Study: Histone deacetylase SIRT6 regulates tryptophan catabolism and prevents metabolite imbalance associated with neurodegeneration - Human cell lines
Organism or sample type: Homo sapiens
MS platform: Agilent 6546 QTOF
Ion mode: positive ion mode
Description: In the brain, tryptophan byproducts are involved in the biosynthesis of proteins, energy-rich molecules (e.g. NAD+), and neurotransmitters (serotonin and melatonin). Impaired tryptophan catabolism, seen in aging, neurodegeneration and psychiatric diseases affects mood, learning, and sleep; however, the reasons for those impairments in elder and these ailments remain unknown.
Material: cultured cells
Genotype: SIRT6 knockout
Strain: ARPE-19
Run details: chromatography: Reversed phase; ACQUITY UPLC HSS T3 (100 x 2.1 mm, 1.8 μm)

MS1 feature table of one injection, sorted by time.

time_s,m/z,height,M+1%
68,203.232,3.9e4,17
69,93.602,1.3e5,-
69,85.088,3.6e4,-
69,102.617,3.2e4,-
70,263.244,5.7e4,-
70,58.065,2.6e4,-
70,149.988,2.6e4,-
70,172.181,2.5e4,-
70,86.594,2.2e4,-
70,176.092,1.8e4,-
72,300.645,1.4e5,33
72,109.597,9.9e4,-
72,129.138,9.5e4,-
72,377.676,5.3e4,-
72,458.702,5.2e4,41
72,112.112,4.7e4,-
72,306.137,4.5e4,46
72,291.640,4.2e4,28
72,79.586,2.9e4,-
72,101.083,1.9e4,-
72,85.028,1.8e4,-
73,355.974,4.0e4,34
73,335.461,3.6e4,34
73,332.972,1.9e4,-
73,339.086,1.9e4,-
74,151.949,1.1e5,19
74,194.975,7.7e4,-
74,93.504,5.5e4,-
74,141.006,4.8e4,-
74,354.129,4.1e4,38
74,72.990,3.5e4,-
74,94.502,3.4e4,-
74,183.987,3.2e4,-
74,180.989,2.9e4,-
74,143.003,2.6e4,-
74,182.994,2.5e4,-
74,97.969,2.3e4,-
74,95.502,2.3e4,-
74,139.963,2.3e4,-
74,146.497,1.9e4,-
